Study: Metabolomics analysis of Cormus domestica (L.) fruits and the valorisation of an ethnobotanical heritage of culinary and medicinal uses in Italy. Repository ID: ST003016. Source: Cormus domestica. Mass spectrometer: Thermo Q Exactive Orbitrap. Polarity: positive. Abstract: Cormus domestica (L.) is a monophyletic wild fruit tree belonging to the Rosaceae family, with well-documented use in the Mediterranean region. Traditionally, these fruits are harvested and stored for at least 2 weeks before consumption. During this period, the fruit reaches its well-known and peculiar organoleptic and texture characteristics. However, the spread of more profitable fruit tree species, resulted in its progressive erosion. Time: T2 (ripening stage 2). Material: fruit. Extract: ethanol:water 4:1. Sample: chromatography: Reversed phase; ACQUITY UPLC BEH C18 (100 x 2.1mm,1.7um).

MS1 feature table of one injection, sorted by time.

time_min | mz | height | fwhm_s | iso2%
13.12 | 174.969 | 1.4e6 | 4 | -
13.12 | 116.972 | 1.1e6 | 13 | -
13.12 | 169.960 | 1.1e6 | 9 | -
13.12 | 128.989 | 2.4e6 | 11 | -
13.12 | 171.989 | 1.5e6 | 9 | -
13.12 | 288.989 | 1.5e6 | 11 | -
13.12 | 188.991 | 1.2e6 | 10 | -
13.13 | 192.008 | 4.4e6 | 12 | -
13.13 | 320.905 | 2.2e6 | 8 | -
13.13 | 172.986 | 2.1e6 | 3 | -
13.13 | 170.978 | 1.5e6 | 13 | -
13.13 | 290.878 | 1.5e6 | 8 | -
13.13 | 143.959 | 5.5e6 | 14 | -
13.13 | 159.982 | 3.7e6 | 12 | -
13.13 | 286.882 | 3.4e6 | 9 | -
13.13 | 322.904 | 1.8e6 | 8 | -
13.14 | 130.987 | 7.4e6 | 12 | -
13.14 | 647.458 | 2.9e6 | 4 | -
13.14 | 132.983 | 2.6e6 | 14 | -
13.14 | 122.975 | 6.8e6 | 14 | -
13.14 | 127.034 | 4.1e6 | 9 | -
13.14 | 318.909 | 3.8e6 | 9 | -
13.14 | 130.963 | 2.2e6 | 18 | -
13.14 | 197.010 | 1.5e6 | 10 | -
13.14 | 159.990 | 1.3e6 | 12 | -
13.14 | 179.000 | 1.3e6 | 9 | -
13.15 | 155.029 | 5.7e6 | 9 | -
13.15 | 165.988 | 2.5e6 | 15 | -
13.15 | 192.979 | 2.2e6 | 9 | -
13.15 | 165.985 | 1.8e6 | 9 | -
13.15 | 119.982 | 1.2e6 | 11 | -
13.15 | 88.968 | 1.2e6 | 11 | -
13.15 | 127.979 | 6.6e6 | 19 | -
13.15 | 149.023 | 3.2e6 | 10 | -
13.16 | 259.066 | 2.1e6 | 14 | -
13.16 | 121.044 | 1.1e6 | 8 | -
13.16 | 160.005 | 4.3e6 | 15 | -
13.16 | 172.987 | 2.0e6 | 6 | -
13.16 | 409.271 | 1.6e6 | 12 | -
13.16 | 149.018 | 1.6e6 | 7 | -
13.16 | 116.990 | 1.4e6 | 6 | -
13.16 | 160.953 | 1.1e6 | 10 | -
13.17 | 149.002 | 7.3e6 | 7 | -
13.17 | 162.989 | 4.3e6 | 14 | -
13.17 | 153.034 | 3.3e6 | 22 | -
13.17 | 135.023 | 3.0e6 | 7 | -
13.17 | 262.916 | 2.5e6 | 11 | -
13.17 | 288.879 | 2.0e6 | 8 | -
13.17 | 317.115 | 1.7e6 | 10 | -
13.17 | 152.008 | 1.4e6 | 11 | -
13.17 | 146.974 | 1.2e6 | 9 | -
13.17 | 86.952 | 1.2e6 | 9 | -
13.17 | 181.028 | 5.5e6 | 7 | -
13.17 | 167.049 | 3.8e6 | 8 | -
13.17 | 429.240 | 2.2e6 | 13 | -
13.18 | 116.107 | 3.4e6 | 16 | -
13.22 | 172.971 | 1.3e6 | 4 | -
13.22 | 292.908 | 1.1e6 | 13 | -
13.24 | 249.025 | 2.5e6 | 4 | -
13.25 | 73.065 | 8.9e6 | 22 | -
13.25 | 162.950 | 5.9e6 | 5 | -
13.25 | 164.947 | 5.3e6 | 5 | 37
13.25 | 216.999 | 4.4e6 | 4 | -
13.25 | 130.923 | 1.7e6 | 3 | -
13.25 | 132.920 | 1.4e6 | 4 | -
13.25 | 154.955 | 3.0e6 | 2 | -
13.25 | 156.954 | 2.1e6 | 2 | -
13.25 | 214.989 | 2.1e6 | 3 | -
13.25 | 161.950 | 1.6e6 | 2 | -
13.25 | 163.956 | 1.3e6 | 2 | -
13.25 | 166.002 | 1.3e6 | 3 | -
13.25 | 171.950 | 1.2e6 | 5 | -
13.27 | 154.976 | 1.4e6 | 6 | -
13.27 | 94.955 | 9.2e6 | 7 | -
13.27 | 180.979 | 4.1e6 | 9 | -
13.27 | 96.953 | 3.9e6 | 8 | -
13.27 | 176.025 | 1.4e6 | 8 | -
13.28 | 141.951 | 6.7e6 | 8 | -
13.28 | 182.977 | 1.9e6 | 8 | -
13.28 | 312.923 | 1.5e6 | 4 | -
13.28 | 293.877 | 1.4e6 | 6 | -
13.28 | 295.875 | 1.4e6 | 6 | -
13.28 | 105.954 | 1.3e6 | 9 | -
13.29 | 269.911 | 3.7e6 | 7 | -
13.29 | 143.999 | 3.4e6 | 11 | -
13.29 | 103.955 | 2.8e6 | 10 | -
13.29 | 271.909 | 1.7e6 | 6 | -
13.29 | 310.924 | 1.6e6 | 4 | -
13.29 | 325.903 | 1.3e6 | 6 | -
13.29 | 327.900 | 1.1e6 | 6 | -
13.30 | 148.953 | 3.2e6 | 11 | -
13.30 | 150.951 | 1.5e6 | 10 | -
13.31 | 156.042 | 1.1e6 | 10 | -
13.32 | 112.966 | 5.8e6 | 16 | -
13.32 | 114.964 | 2.8e6 | 17 | -
13.32 | 143.034 | 1.0e6 | 4 | -
13.33 | 157.978 | 2.6e6 | 17 | -
13.33 | 140.068 | 2.1e6 | 12 | -
13.34 | 182.023 | 1.9e6 | 10 | -
13.35 | 143.034 | 1.4e6 | 2 | -
13.36 | 119.987 | 1.3e6 | 14 | -
13.36 | 115.039 | 1.3e6 | 3 | -
13.36 | 125.039 | 7.5e6 | 22 | -
13.37 | 149.997 | 1.5e6 | 13 | -
13.37 | 136.989 | 8.6e6 | 26 | -
13.40 | 175.988 | 2.3e6 | 23 | -
13.40 | 198.097 | 2.0e6 | 35 | -
13.40 | 143.034 | 1.8e6 | 3 | -
13.44 | 141.958 | 6.6e6 | 5 | -
13.45 | 171.033 | 2.7e6 | 22 | -
13.45 | 174.028 | 1.9e6 | 22 | -
13.45 | 191.972 | 1.5e6 | 36 | -
13.45 | 172.032 | 2.6e6 | 21 | -
13.45 | 143.034 | 2.2e6 | 4 | -
13.45 | 175.025 | 1.8e6 | 22 | -
13.47 | 141.958 | 6.2e6 | 2 | -
13.47 | 161.981 | 1.7e6 | 30 | -
13.47 | 145.990 | 1.2e6 | 33 | -
13.49 | 184.989 | 1.1e6 | 37 | -
13.50 | 90.977 | 2.9e6 | 1 | -
13.50 | 362.241 | 1.8e6 | 1 | -
13.50 | 418.783 | 1.5e6 | 1 | -
13.52 | 181.987 | 3.5e6 | 43 | -
13.52 | 252.973 | 1.1e6 | 62 | -
13.52 | 141.958 | 6.6e6 | 14 | -
13.52 | 104.963 | 5.3e6 | 35 | -
13.54 | 143.034 | 2.2e6 | 4 | -
13.55 | 269.247 | 1.1e6 | 54 | -
13.56 | 143.034 | 2.6e6 | 2 | -
13.59 | 150.969 | 5.0e6 | 52 | -
13.59 | 162.991 | 1.4e6 | 6 | -
13.59 | 418.783 | 1.5e6 | 1 | -
13.59 | 701.493 | 1.3e6 | 2 | -
13.62 | 143.034 | 2.6e6 | 10 | -
13.66 | 134.996 | 4.4e6 | 3 | -
13.68 | 162.991 | 1.4e6 | 20 | -
13.68 | 125.986 | 1.1e6 | 4 | -
13.68 | 148.976 | 1.1e6 | 21 | -
13.83 | 174.975 | 5.2e6 | 1 | -
13.83 | 139.953 | 5.2e6 | 1 | -
13.83 | 157.963 | 4.6e6 | 1 | -
13.83 | 148.953 | 4.2e6 | 1 | -
13.83 | 171.979 | 3.5e6 | 1 | -
13.83 | 176.974 | 3.3e6 | 1 | -
13.83 | 141.951 | 2.2e6 | 1 | -
13.83 | 159.962 | 2.0e6 | 1 | -
13.83 | 150.951 | 1.8e6 | 1 | -
13.83 | 180.979 | 1.3e6 | 1 | -
13.83 | 186.958 | 1.1e6 | 1 | -
13.85 | 143.034 | 2.3e6 | 5 | -
13.87 | 141.958 | 5.0e6 | 1 | -
13.87 | 102.970 | 4.6e6 | 25 | -
13.87 | 163.965 | 1.2e6 | 14 | -
13.88 | 140.952 | 8.5e6 | 2 | -
13.88 | 149.953 | 8.4e6 | 2 | 59
13.88 | 158.963 | 7.2e6 | 3 | -
13.88 | 116.986 | 7.1e6 | 3 | -
13.88 | 142.949 | 4.7e6 | 3 | 72
13.88 | 184.985 | 4.4e6 | 3 | -
13.88 | 160.960 | 4.0e6 | 3 | 69
13.88 | 139.953 | 3.8e6 | 3 | -
13.88 | 148.953 | 3.6e6 | 1 | -
13.88 | 161.969 | 3.2e6 | 4 | -
13.88 | 153.948 | 3.2e6 | 2 | -
13.88 | 167.963 | 3.1e6 | 2 | -
13.88 | 157.963 | 3.0e6 | 2 | -
13.88 | 169.960 | 1.7e6 | 2 | 71
13.88 | 150.951 | 1.5e6 | 2 | -
13.88 | 145.954 | 1.4e6 | 5 | -
13.88 | 159.962 | 1.3e6 | 2 | -
13.88 | 166.964 | 1.3e6 | 2 | -
13.90 | 102.970 | 3.3e6 | 1 | -
13.98 | 148.953 | 4.7e6 | 1 | -
13.98 | 139.953 | 4.2e6 | 1 | -
13.98 | 150.951 | 2.1e6 | 1 | -
13.98 | 166.964 | 1.5e6 | 1 | -
13.98 | 189.980 | 1.2e6 | 1 | -
13.98 | 190.979 | 1.2e6 | 2 | -
13.98 | 180.979 | 1.1e6 | 1 | -
13.99 | 120.981 | 2.1e6 | 28 | -
13.99 | 126.937 | 1.1e6 | 2 | -
13.99 | 105.963 | 1.1e6 | 2 | -
14.00 | 121.966 | 9.3e6 | 2 | -
14.00 | 102.970 | 4.7e6 | 6 | -
14.00 | 123.964 | 4.5e6 | 2 | -
14.00 | 116.972 | 2.3e6 | 2 | -
14.00 | 117.980 | 1.2e6 | 2 | -
14.01 | 143.034 | 2.6e6 | 6 | -
14.03 | 102.970 | 3.8e6 | 1 | -
14.07 | 102.970 | 4.0e6 | 2 | -
14.07 | 143.034 | 2.4e6 | 4 | -
14.07 | 120.981 | 2.1e6 | 6 | -
14.07 | 148.976 | 1.1e6 | 3 | -
14.12 | 299.294 | 1.3e6 | 56 | -
14.26 | 120.981 | 1.9e6 | 8 | -
14.26 | 143.034 | 2.3e6 | 8 | -
14.37 | 158.963 | 1.5e6 | 3 | -
14.39 | 143.034 | 2.1e6 | 1 | -
14.42 | 158.963 | 1.3e6 | 3 | -
14.43 | 143.034 | 2.1e6 | 13 | -
14.43 | 120.981 | 1.9e6 | 13 | -
14.69 | 120.981 | 1.5e6 | 2 | -
14.84 | 120.981 | 1.6e6 | 17 | -
